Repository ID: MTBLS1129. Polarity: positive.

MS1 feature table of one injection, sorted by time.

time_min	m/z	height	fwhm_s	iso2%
3.64	478.975	5.3e3	2	-
3.64	711.923	3.1e3	2	-
3.64	473.300	3.0e3	2	-
3.64	272.936	1.0e4	8	-
3.64	312.152	3.2e3	3	-
3.65	331.205	5.9e3	2	-
3.66	731.459	9.6e3	2	-
3.66	703.573	8.2e3	19	-
3.66	493.649	6.3e3	2	-
3.66	234.203	4.5e3	3	-
3.66	495.301	3.2e3	2	-
3.66	733.933	3.0e3	2	-
3.67	508.325	8.2e3	2	-
3.67	753.470	7.4e3	2	-
3.67	509.978	3.9e3	2	-
3.67	755.949	3.0e3	2	-
3.68	279.096	7.9e3	4	-
3.68	245.917	2.7e3	13	-
3.68	718.435	3.9e3	3	-
3.69	740.418	1.6e4	2	11
3.69	775.485	6.7e3	2	-
3.69	524.653	3.9e3	2	-
3.69	274.965	3.2e3	8	-
3.69	777.961	3.0e3	2	-
3.69	523.001	7.5e3	2	-
3.69	218.151	4.7e3	160	-
3.70	236.999	3.4e3	72	-
3.71	271.916	3.1e3	30	-
3.71	537.677	8.0e3	2	-
3.71	797.495	5.2e3	2	-
3.72	282.903	4.6e3	9	-
3.72	539.328	4.0e3	2	-
3.73	552.352	7.2e3	2	-
3.73	554.340	3.1e3	2	-
3.73	819.510	4.4e3	2	-
3.74	732.451	1.9e4	2	11
3.74	556.347	7.5e3	2	-
3.74	567.026	6.7e3	2	-
3.74	770.412	4.6e3	3	-
3.74	841.522	3.8e3	2	-
3.75	574.358	1.7e4	2	10
3.75	568.678	2.9e3	2	-
3.75	169.977	2.6e3	86	-
3.75	337.227	3.5e3	2	-
3.76	583.356	2.6e3	2	-
3.76	264.121	6.7e3	3	-
3.76	581.703	5.6e3	2	-
3.76	274.968	3.1e3	13	-
3.76	863.533	2.8e3	2	-
3.77	914.491	4.0e3	2	-
3.77	914.292	6.7e3	3	-
3.77	913.893	6.1e3	3	-
3.77	596.378	4.9e3	2	-
3.77	274.965	3.0e3	4	-
3.78	761.913	7.8e3	2	-
3.78	914.094	7.2e3	3	-
3.78	761.746	5.9e3	3	-
3.78	762.248	4.6e3	3	-
3.78	914.502	4.3e3	3	-
3.79	611.052	3.3e3	2	-
3.79	385.147	1.1e4	2	-
3.79	665.133	7.1e3	3	-
3.79	165.070	6.2e3	2	-
3.79	152.061	4.3e3	3	-
3.79	830.915	4.3e3	2	-
3.79	665.332	4.2e3	3	-
3.79	554.114	3.5e3	3	-
3.79	665.535	2.7e3	2	-
3.80	664.935	7.6e3	2	-
3.80	665.338	4.8e3	3	-
3.80	664.734	4.4e3	3	-
3.80	233.077	4.2e3	17	-
3.80	554.281	4.6e3	3	-
3.82	653.533	4.1e3	3	-
3.82	544.778	3.0e3	2	-
3.82	720.450	1.4e4	3	-
3.82	653.730	4.2e3	2	-
3.82	165.046	4.0e3	2	-
3.82	653.931	2.9e3	3	-
3.82	816.908	2.6e3	2	-
3.82	562.358	2.6e3	2	-
3.83	742.432	1.1e4	3	-
3.83	676.797	4.9e3	2	-
3.83	204.174	4.4e3	3	-
3.83	657.824	3.2e3	2	-
3.83	245.917	2.7e3	63	-
3.83	315.179	4.9e3	3	-
3.83	759.571	3.8e3	25	-
3.84	167.013	1.5e4	2	-
3.84	398.762	3.1e3	23	-
3.84	389.251	3.7e3	4	-
3.85	231.907	6.8e3	16	-
3.85	271.916	2.8e3	71	-
3.86	272.936	1.0e4	24	-
3.86	165.070	1.6e4	2	-
3.86	574.357	8.1e3	3	-
3.86	166.075	3.8e3	2	-
3.87	576.374	2.2e4	2	-
3.87	756.448	1.8e4	2	-
3.87	152.061	1.1e4	2	-
